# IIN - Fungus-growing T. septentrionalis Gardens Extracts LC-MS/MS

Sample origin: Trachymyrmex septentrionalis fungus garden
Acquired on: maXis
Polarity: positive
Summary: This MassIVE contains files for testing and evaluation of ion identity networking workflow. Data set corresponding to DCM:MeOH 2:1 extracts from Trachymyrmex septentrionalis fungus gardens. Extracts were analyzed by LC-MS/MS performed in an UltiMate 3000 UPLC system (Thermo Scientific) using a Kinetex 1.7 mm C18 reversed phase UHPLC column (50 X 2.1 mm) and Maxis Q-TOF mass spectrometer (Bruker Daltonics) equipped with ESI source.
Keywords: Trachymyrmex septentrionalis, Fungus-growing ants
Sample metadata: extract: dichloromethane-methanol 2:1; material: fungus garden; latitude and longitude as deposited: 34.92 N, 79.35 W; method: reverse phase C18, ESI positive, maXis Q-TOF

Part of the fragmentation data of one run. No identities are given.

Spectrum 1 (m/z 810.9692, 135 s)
126.0568|15
128.0718|20
138.0518|44
170.0803|74
188.0898|100
204.0847|27
218.0659|21
405.1510|33
421.1418|39
608.2260|61

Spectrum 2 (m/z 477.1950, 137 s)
140.0662|13
235.0706|24
237.1204|63
238.1291|11
251.0917|11
251.1350|13
263.0652|25
281.0797|18
378.1288|100
379.1378|13

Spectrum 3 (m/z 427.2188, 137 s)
105.0601|17
167.0821|31
169.1231|16
183.0503|11
185.0942|12
188.1784|11
215.1385|100
216.1397|15
244.1666|12
312.1569|15

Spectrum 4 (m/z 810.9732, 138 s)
128.0699|14
138.0537|25
168.0631|13
170.0787|51
188.0902|100
204.0843|12
218.0653|29
405.1472|12
421.1410|20
608.2292|34

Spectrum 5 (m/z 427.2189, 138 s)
140.0694|18
141.0712|6
166.0568|5
168.0606|7
169.1345|5
181.0991|8
185.0906|9
213.0880|13
215.1385|100
216.1427|10

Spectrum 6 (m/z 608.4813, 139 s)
126.0537|28
128.0709|14
138.0525|44
146.0835|16
168.0632|11
170.0789|69
188.0908|100
200.0548|21
204.0858|16
218.0644|32

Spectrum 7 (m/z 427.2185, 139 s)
139.0798|6
140.0706|17
169.1313|35
185.0943|12
215.1398|100
216.1354|11
246.1182|6
266.1186|9
292.1285|8
363.2072|6

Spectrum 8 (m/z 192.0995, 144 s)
106.0666|19
122.0095|13
134.0576|14
134.0925|14
135.0394|28
144.0439|26
149.0843|22
150.0840|48
150.9688|13
192.0995|100

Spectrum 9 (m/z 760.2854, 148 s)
138.0566|29
170.0826|55
186.0758|16
188.0898|100
218.0632|55
405.1468|28
421.1508|27
608.2379|30
609.2357|20
721.9457|17

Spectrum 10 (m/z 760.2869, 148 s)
128.0694|21
138.0538|24
168.0642|22
170.0821|98
188.0904|100
204.0815|30
218.0668|29
331.6626|20
421.1474|37
608.2371|46

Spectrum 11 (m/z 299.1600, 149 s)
136.1106|11
156.1366|18
160.0081|12
166.1253|50
176.1023|16
180.0775|13
193.1341|100
196.0912|12
225.1015|21
238.1034|16

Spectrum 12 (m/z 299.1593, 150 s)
159.1098|12
166.1192|44
167.1191|13
168.1322|13
172.0730|11
176.1062|37
182.1133|12
193.1315|100
194.1347|42
221.1015|12

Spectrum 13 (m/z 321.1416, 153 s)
150.0521|7
156.9856|9
195.1169|19
196.0372|7
233.1249|100
234.1245|27
242.0792|8
275.1304|12
279.1342|9
321.1393|38

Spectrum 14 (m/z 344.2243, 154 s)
130.0842|8
133.0806|9
193.1338|100
194.1335|16
211.1443|27
253.1549|10
254.1922|6
257.1479|18
258.1560|9
329.2117|6

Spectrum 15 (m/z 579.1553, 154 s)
156.0089|10
186.0329|11
204.0423|9
226.0209|5
279.0910|64
280.0975|5
281.0823|4
301.0741|100
302.0746|5
321.1352|4

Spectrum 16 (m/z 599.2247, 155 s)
193.1350|8
211.1434|8
233.1268|21
257.1486|7
279.1267|6
318.1725|5
321.1436|100
322.1486|21
337.1070|5
558.0169|5

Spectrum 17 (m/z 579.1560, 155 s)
116.0664|4
156.0183|5
212.1436|5
213.1180|5
227.0355|7
249.1518|5
279.0910|49
301.0719|100
302.0743|11
396.0795|5

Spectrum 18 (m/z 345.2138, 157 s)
97.1043|50
135.0792|30
141.0667|30
158.0905|55
175.1145|56
193.1340|90
264.1677|100
292.1644|26
328.1833|41
340.0256|26

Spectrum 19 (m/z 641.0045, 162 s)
116.0691|35
139.9782|36
148.0605|34
211.1439|45
215.1462|43
319.0493|39
389.0564|38
408.2021|40
419.1647|35
602.0205|100

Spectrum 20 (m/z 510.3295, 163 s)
125.0722|10
138.0890|7
162.0736|8
171.1481|19
172.1490|7
200.1436|16
213.1238|100
225.1243|8
307.1254|10
451.2538|7

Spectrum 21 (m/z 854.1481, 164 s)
178.1004|11
199.1465|14
222.1029|14
321.1500|12
527.1401|13
541.6831|12
593.1591|13
643.5572|11
644.0083|100
684.7515|16

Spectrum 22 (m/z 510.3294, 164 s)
124.0373|17
135.0665|11
184.0177|12
199.1463|31
213.1225|100
214.1229|28
215.0996|13
296.1902|15
305.1140|14
332.1125|12

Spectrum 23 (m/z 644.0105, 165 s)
332.1426|20
435.9865|16
452.0694|17
517.9904|19
584.0162|17
602.0239|100
603.0289|34
622.0362|16
640.9952|28
644.0026|42

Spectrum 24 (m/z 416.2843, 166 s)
116.0706|14
173.1224|20
183.1479|28
236.1417|12
265.1106|11
266.1149|11
303.1331|12
303.1740|11
306.1068|100
414.1134|15

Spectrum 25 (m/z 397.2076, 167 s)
113.0719|18
127.0831|13
141.0644|17
169.0598|31
183.0742|29
183.1474|52
229.1517|100
230.1566|10
266.1113|42
351.1965|13

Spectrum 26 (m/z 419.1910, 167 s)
114.0920|7
155.1568|9
190.1163|6
209.0514|6
211.1433|100
303.6750|5
306.1056|88
307.1067|10
373.1880|7
419.1859|49

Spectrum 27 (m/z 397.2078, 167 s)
114.0803|24
154.0852|16
156.0729|19
183.0707|16
183.1486|51
220.1060|18
229.1517|100
230.1580|21
266.1128|41
351.1974|26

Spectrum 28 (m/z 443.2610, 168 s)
112.0749|17
185.0894|17
196.0665|16
203.0714|22
213.0842|18
229.1532|100
233.1234|95
234.1219|16
297.1254|15
391.2240|15

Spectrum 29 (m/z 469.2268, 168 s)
167.0773|24
181.0957|20
199.0658|20
206.0683|26
211.1472|25
213.1079|30
215.0866|19
229.1528|100
230.1573|24
393.2076|19

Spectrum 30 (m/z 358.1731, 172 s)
98.0560|9
105.0332|16
144.1120|11
170.1161|7
196.1135|9
210.0963|7
281.1025|7
297.1689|10
331.2195|8
358.1761|100
